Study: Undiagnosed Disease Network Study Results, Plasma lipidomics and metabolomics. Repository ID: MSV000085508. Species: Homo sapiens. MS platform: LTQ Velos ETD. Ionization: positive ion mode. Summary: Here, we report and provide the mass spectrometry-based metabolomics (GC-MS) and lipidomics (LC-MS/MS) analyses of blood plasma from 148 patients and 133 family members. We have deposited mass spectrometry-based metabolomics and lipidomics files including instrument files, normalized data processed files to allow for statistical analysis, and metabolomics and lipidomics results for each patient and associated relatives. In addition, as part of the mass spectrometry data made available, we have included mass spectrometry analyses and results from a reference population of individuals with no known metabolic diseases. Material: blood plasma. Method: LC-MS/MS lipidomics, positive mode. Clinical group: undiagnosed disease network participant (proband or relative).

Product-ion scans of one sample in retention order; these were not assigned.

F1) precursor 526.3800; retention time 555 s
+++ [> 50 %]: [184.0733]
++ [15–50 %]: [104.1068	185.0770	526.3766	186.0776	105.1101]
+ [≤ 15 %]: [508.3664	343.3127	106.1107	258.1100	341.3049	260.1183]

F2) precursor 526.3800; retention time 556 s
+++ [> 50 %]: [508.2832]
++ [15–50 %]: [183.9931]
+ [≤ 15 %]: [507.3255	184.9904	185.9767	506.2817	509.2532]

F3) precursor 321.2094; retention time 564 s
+++ [> 50 %]: [303.2891]
++ [15–50 %]: [285.2693	277.2209]
+ [≤ 15 %]: [263.2492	279.0078	195.1064	261.3271	275.3062	233.1440	262.2902	133.0718	265.3293	164.8472	148.8993]

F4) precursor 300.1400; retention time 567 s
+++ [> 50 %]: [282.2798	283.2477]
++ [15–50 %]: [240.2320	264.1276	272.2003	255.1932	265.1856]
+ [≤ 15 %]: [246.2711	168.1004	256.7639	226.2434	198.8445	171.1055	186.0909]

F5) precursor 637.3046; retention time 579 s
+++ [> 50 %]: [581.1863	393.0379]
++ [15–50 %]: [525.1555	336.9760]
+ [≤ 15 %]: [469.1583	413.0162	306.8464	619.3878	449.2025	363.1612	552.2079	620.3197	371.2043	593.3495]

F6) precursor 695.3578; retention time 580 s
+++ [> 50 %]: [457.1932]
++ [15–50 %]: [184.0727	637.4085	677.4161]
+ [≤ 15 %]: [563.5598	447.3435	462.7744	432.3605	407.1915	358.2502	329.7997	184.1854	100.1297	93.8582]

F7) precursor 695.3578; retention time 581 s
+++ [> 50 %]: [677.3017	621.3094	457.1100]
++ [15–50 %]: [637.3591	678.1679	597.2918	610.2438	551.3111	634.8497]
+ [≤ 15 %]: [635.5000	184.2212	397.1316	471.1424	676.3296]

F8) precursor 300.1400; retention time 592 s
+++ [> 50 %]: [283.1897]
++ [15–50 %]: [282.1542	272.2438	291.7598]
+ [≤ 15 %]: [215.1899	241.2398	168.0011	226.2602	164.1090	224.0276	242.0111	255.0619	224.9269	195.1949]

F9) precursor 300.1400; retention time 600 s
+++ [> 50 %]: [282.1333]
++ [15–50 %]: [173.2123	256.1511	168.0639]
+ [≤ 15 %]: [205.2234	245.2354	213.2402	184.0449	241.2893	118.0084	265.2849	215.0130	212.0242	272.3302]

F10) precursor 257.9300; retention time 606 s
+++ [> 50 %]: [257.9329]
++ [15–50 %]: [98.9752	214.9545]

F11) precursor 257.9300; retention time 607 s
+++ [> 50 %]: [240.1664	241.0679	222.1660]
++ [15–50 %]: [205.0753	215.0634	204.1197	239.1543	197.9629	179.0629	59.0908	226.1085]
+ [≤ 15 %]: [212.2186	158.0810	145.0451]

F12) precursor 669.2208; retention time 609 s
+++ [> 50 %]: [651.4384	608.7740	652.4454	613.3752]
++ [15–50 %]: [584.1358	639.3759	650.1854	633.3113	606.1553	458.4604	660.4520	533.3051	582.4043	251.7750]

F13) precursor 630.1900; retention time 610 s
+++ [> 50 %]: [373.0888	595.0201	447.1059]
++ [15–50 %]: [371.1946	357.1045	372.2318	355.1555	223.0743	225.1508	612.5930	446.2176	445.1705	613.5016	545.2996]

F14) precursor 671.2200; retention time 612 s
+++ [> 50 %]: [611.2501	654.4470	551.3795	649.2618	653.4281]
++ [15–50 %]: [586.1317	535.2384	423.0146	447.1191	314.7163	538.9389	550.6168	378.9032	671.2245]

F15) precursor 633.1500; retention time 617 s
+++ [> 50 %]: [633.1509]
++ [15–50 %]: [615.4818	306.8689	548.1890	614.6441]
+ [≤ 15 %]: [573.3454	597.4148	577.3809	575.2800	552.9437	574.4136	616.4567	335.2436	473.0181]

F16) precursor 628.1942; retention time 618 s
+++ [> 50 %]: [371.0151]
++ [15–50 %]: [355.0407	223.0601	445.0571	593.0809]
+ [≤ 15 %]: [611.3918	610.4340	415.2300	207.0997	296.9827	225.1388	429.0770	609.6282	389.0798]

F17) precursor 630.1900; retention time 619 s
+++ [> 50 %]: [373.1255	371.0005	612.4331]
++ [15–50 %]: [594.8689	447.2478	372.0514	355.0386	357.1969	223.1184	225.1552	569.5156	613.5244	445.1010	572.2946]

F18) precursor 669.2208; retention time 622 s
+++ [> 50 %]: [328.8344]
++ [15–50 %]: [566.7072	164.9270	187.0704	637.4316	624.0893	661.4930	257.0750	158.9716	251.1978	644.9436	106.9641	150.1023]

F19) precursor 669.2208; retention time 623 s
+++ [> 50 %]: [651.5194	609.3727	584.1281	660.0961	650.6046	571.3979	652.4142	611.4500]
++ [15–50 %]: [357.2005	533.2138	626.1624	610.4819	633.2018	585.2802]

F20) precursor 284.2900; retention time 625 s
+++ [> 50 %]: [266.0945]
++ [15–50 %]: [267.1250	248.1783	249.2080	224.0764	226.9799]
+ [≤ 15 %]: [239.1880	256.3031	178.1317	225.0484	228.0240	242.0398	200.0597	107.1210]

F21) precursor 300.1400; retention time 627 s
+++ [> 50 %]: [283.1905	282.1910]
++ [15–50 %]: [240.1538	290.9217	254.1233	165.2064	255.2669]
+ [≤ 15 %]: [183.0433	265.1145	264.2603	244.2736	171.1667	241.8734	245.1917]

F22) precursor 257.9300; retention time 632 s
+++ [> 50 %]: [240.2835]
++ [15–50 %]: [215.9200	197.9901	197.2038	199.2134]
+ [≤ 15 %]: [230.1847	183.1708	191.2171	196.0964	225.1971	213.2195	155.1845	111.0787	141.1475]

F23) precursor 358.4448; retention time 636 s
+++ [> 50 %]: [341.3372	340.2448	245.2361]
++ [15–50 %]: [297.2921	270.2611	329.7032	190.9274	124.1237	322.7033	246.1404	130.0070	326.2653	281.2024	298.0163]

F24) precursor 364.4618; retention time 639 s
+++ [> 50 %]: [346.2408	347.2816	320.2602]
++ [15–50 %]: [304.0188	301.1289	277.2967	111.0462]
+ [≤ 15 %]: [307.2075	348.3967	305.1529	244.1215	248.1582	265.1948	338.3257]

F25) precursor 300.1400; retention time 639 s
+++ [> 50 %]: [282.1810	283.2030]
++ [15–50 %]: [149.1556	239.2419]
+ [≤ 15 %]: [212.1035	214.1061	225.0604	190.8997	240.0243	254.1141	265.3109	199.0856	242.2788	200.0420]

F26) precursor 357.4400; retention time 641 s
+++ [> 50 %]: [357.4395]
++ [15–50 %]: [357.1474]
+ [≤ 15 %]: [356.4334	356.3506	357.3497	357.3085	357.3659]

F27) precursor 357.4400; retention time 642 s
+++ [> 50 %]: [339.1732	264.9875	283.2488]
++ [15–50 %]: [269.1939	296.2396	247.2880	321.2623]
+ [≤ 15 %]: [297.2592	299.2110	313.3345	306.2495	150.9212	341.1814	340.2300]

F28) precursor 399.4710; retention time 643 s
+++ [> 50 %]: [299.1555]
++ [15–50 %]: [358.4064	255.1371	381.2628]
+ [≤ 15 %]: [199.0302	296.3265	353.2962	301.2349	273.1939	382.2232	129.0088	311.2327	300.3655	376.3684]

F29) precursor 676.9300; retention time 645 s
+++ [> 50 %]: [357.4393]
++ [15–50 %]: [376.4559	375.4496]
+ [≤ 15 %]: [328.8345	357.1460	343.1314	356.4326	184.0735	377.4594]

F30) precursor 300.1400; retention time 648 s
+++ [> 50 %]: [283.1298]
++ [15–50 %]: [282.0700	200.1719]
+ [≤ 15 %]: [124.0676	270.0974	128.9171	258.9278	264.0958	156.1263	276.9887	212.1208	110.0863	187.0023]
